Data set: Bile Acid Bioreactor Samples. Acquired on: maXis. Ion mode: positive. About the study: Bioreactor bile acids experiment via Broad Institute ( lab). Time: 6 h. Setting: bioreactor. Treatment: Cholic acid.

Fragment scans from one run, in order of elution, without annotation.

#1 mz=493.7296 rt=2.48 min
129.065 18
160.067 10
183.152 11
195.084 10
213.089 14
216.140 10
227.108 10
229.154 100
230.112 79
230.160 35
240.102 33
241.080 12
244.086 22
245.138 10
258.110 21
259.102 13
268.166 12
330.220 13
339.200 10
354.142 15
372.154 25
465.174 11

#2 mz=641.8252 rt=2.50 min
116.069 5
148.056 7
183.147 5
187.102 6
215.136 9
217.116 19
219.127 9
227.105 6
228.135 5
244.090 8
244.125 9
248.114 5
269.105 13
296.162 5
314.173 100
315.171 7
332.151 7
397.160 12
444.200 6
477.241 6
632.814 5
639.303 5

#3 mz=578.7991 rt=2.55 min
199.105 7
217.118 100
218.122 11
226.117 4
245.127 7
314.173 22
315.174 7
429.215 5
576.285 6
578.794 10

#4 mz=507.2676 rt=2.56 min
110.071 28
129.105 11
211.145 10
215.136 8
217.085 8
217.118 56
227.114 21
235.117 12
237.122 8
244.125 10
244.164 27
266.122 31
296.161 8
314.172 100
315.170 18
339.206 11
363.184 9
391.205 13
419.203 8
446.219 10
474.216 16
491.236 17

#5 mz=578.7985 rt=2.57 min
217.118 100
218.122 12
314.172 13
354.179 5
469.202 5
578.797 8

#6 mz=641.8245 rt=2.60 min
217.118 19
269.106 16
314.171 100
315.174 22
397.166 11
573.316 5
641.829 4

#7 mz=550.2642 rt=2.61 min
110.072 100
116.073 11
165.069 11
173.126 35
174.132 12
183.079 12
193.061 24
199.071 14
201.124 27
202.125 10
209.102 17
211.072 19
213.117 11
217.089 22
227.115 99
234.109 28
235.091 10
322.117 11
415.212 20
532.248 53
533.252 18
550.262 14

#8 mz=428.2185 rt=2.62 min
84.046 18
101.070 31
110.071 49
166.061 28
183.149 34
199.108 25
211.147 26
217.118 100
235.121 38
241.112 16
252.078 18
266.123 43
269.106 93
296.160 41
302.145 18
314.171 32
363.176 43
380.172 40
380.672 26
391.171 20
397.163 84
398.169 18

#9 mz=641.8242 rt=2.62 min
217.118 16
269.107 17
270.110 6
314.171 100
315.177 16
332.152 6
363.181 4
397.163 9
573.308 5
641.820 4

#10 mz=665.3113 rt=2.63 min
136.075 38
159.075 6
203.103 100
204.105 10
229.118 27
244.132 9
249.161 9
272.159 9
277.153 5
300.156 23
301.161 5
305.116 9
322.133 6
332.139 6
350.132 23
351.139 8
366.169 15
435.224 34
436.230 6
463.217 26
464.223 5
665.312 20

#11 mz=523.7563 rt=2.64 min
129.102 8
133.059 11
199.107 5
201.124 10
217.118 100
218.121 12
229.118 12
244.094 11
244.128 7
245.113 17
314.172 9
490.286 5

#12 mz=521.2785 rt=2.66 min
129.103 27
133.061 7
199.107 8
201.124 61
202.128 6
217.118 75
218.120 6
227.106 6
229.118 51
230.120 11
231.097 8
242.188 6
244.092 10
244.127 6
245.114 100
246.115 15
259.093 12
314.167 6
346.161 5
358.159 12
372.181 4
443.214 17

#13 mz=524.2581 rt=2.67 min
133.061 4
199.107 8
201.124 11
217.118 100
218.121 10
229.120 11
231.099 4
244.093 10
244.129 12
245.114 21
314.167 7
359.121 5

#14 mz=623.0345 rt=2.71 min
217.120 4
289.942 7
331.954 8
351.962 8
353.958 4
393.972 14
413.977 11
415.971 11
455.986 17
457.984 4
475.992 19
477.990 34
478.990 5
540.006 85
541.015 11
558.016 31
559.024 4
623.032 100

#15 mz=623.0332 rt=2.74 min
125.991 5
244.130 7
289.943 7
314.172 5
331.953 10
333.949 6
341.186 5
351.965 4
353.954 5
393.969 18
395.966 6
413.978 11
415.974 14
455.986 19
457.983 5
475.993 16
477.989 39
478.981 5
540.007 96
541.006 13
558.016 27
623.031 100

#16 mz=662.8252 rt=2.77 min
116.071 20
201.123 12
203.102 100
204.108 12
215.139 43
217.121 10
231.099 30
244.131 39
245.078 12
253.129 15
268.163 17
279.090 20
300.153 13
314.171 24
383.230 10
385.243 59
386.254 15
588.246 10
605.301 11
609.332 12
660.303 13
662.818 28

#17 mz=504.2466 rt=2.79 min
84.043 11
102.056 10
104.052 41
129.102 10
132.103 27
147.076 17
167.082 10
181.064 10
188.073 100
199.070 13
201.122 26
215.086 11
217.080 20
227.107 14
233.097 69
233.129 10
244.127 20
245.076 13
247.080 12
247.131 25
261.090 31
376.117 17

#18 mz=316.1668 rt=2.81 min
84.043 12
84.082 14
120.079 15
129.104 39
130.050 11
139.086 8
141.101 8
153.049 21
157.105 8
181.132 10
183.124 15
195.078 8
200.150 25
213.085 10
214.089 8
222.124 24
227.111 10
240.132 15
255.108 19
272.131 100
273.139 20
304.162 7

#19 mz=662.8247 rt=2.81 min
116.069 18
185.095 15
203.102 85
215.138 18
217.114 22
229.121 23
229.160 17
231.099 46
235.120 16
245.074 17
253.133 33
314.171 94
315.173 23
332.148 22
346.127 58
385.244 28
447.180 18
455.212 26
475.162 43
494.269 18
609.331 43
662.825 100

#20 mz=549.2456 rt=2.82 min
147.077 5
183.148 8
211.145 15
229.154 51
230.157 6
241.082 6
244.129 100
258.108 4
310.213 7
343.196 5
369.140 9

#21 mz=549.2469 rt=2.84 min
147.076 7
183.148 9
211.143 16
215.138 5
229.154 40
230.155 6
241.083 5
244.128 100
310.213 6
343.197 6
369.138 6
463.254 4

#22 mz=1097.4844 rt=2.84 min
229.154 14
339.200 21
357.213 96
358.220 17
369.145 25
470.234 13
483.180 27
484.174 13
501.188 22
553.338 37
611.251 37
612.227 48
613.239 16
724.247 14
740.281 52
741.273 65
742.283 33
757.314 14
868.343 69
869.335 100
870.337 42
1097.483 42

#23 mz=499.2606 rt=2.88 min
199.106 6
217.118 80
218.121 9
266.125 8
296.161 12
314.171 100
315.174 16
328.679 5
346.150 14
363.179 16
446.214 11
474.208 60
475.214 15

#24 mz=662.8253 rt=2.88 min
116.069 38
199.070 14
203.102 94
217.078 23
217.118 25
229.155 14
230.114 18
231.098 98
244.129 19
245.075 14
253.128 37
254.136 21
314.170 86
315.166 15
316.186 18
330.202 25
346.133 15
475.164 23
494.305 14
548.286 14
605.291 21
662.823 100

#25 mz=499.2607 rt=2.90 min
126.054 6
187.107 4
191.083 5
195.113 8
199.107 8
217.118 94
218.119 11
266.125 15
296.161 13
297.163 4
314.171 100
315.172 16
328.680 8
346.150 27
363.176 16
446.214 17
474.209 76
475.215 22

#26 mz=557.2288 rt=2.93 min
116.071 4
120.082 5
136.077 6
173.127 33
183.149 5
201.120 8
203.101 9
211.145 10
213.121 10
215.135 7
217.122 5
230.114 12
244.126 6
245.113 100
246.115 17
283.144 13
341.223 4
555.242 6

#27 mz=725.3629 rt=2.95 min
101.077 5
201.122 10
215.140 5
217.119 15
230.113 13
244.127 9
314.170 100
315.172 6
316.174 5
332.144 10
363.170 6
415.255 10
428.211 19
429.229 5
443.249 5
507.251 5
617.308 8
668.295 6
721.360 5
722.309 12
723.308 6
725.365 22

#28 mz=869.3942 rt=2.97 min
195.114 7
230.113 11
296.123 20
296.158 14
324.156 47
348.177 19
393.181 15
409.252 13
437.237 19
438.242 8
494.227 12
522.220 100
523.223 27
607.303 11
608.314 7
635.303 49
636.306 28
653.342 7
670.337 15
671.328 44
672.322 17
869.396 7

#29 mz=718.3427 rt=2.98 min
195.112 13
199.074 9
203.106 9
213.156 11
230.112 23
244.128 100
245.107 11
245.134 20
261.121 20
315.179 11
326.172 31
372.191 10
428.212 21
441.234 43
504.246 36
505.249 11
603.278 16
604.266 10
624.364 11
715.374 14
716.374 20
718.344 63

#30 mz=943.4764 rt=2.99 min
214.120 4
230.112 8
284.123 19
285.126 4
369.217 5
397.208 28
398.207 5
496.276 22
497.235 11
497.273 7
582.324 4
610.320 18
625.321 13
709.392 16
710.396 6
730.361 100
731.364 32
732.365 11
838.439 9
839.428 6
943.471 97
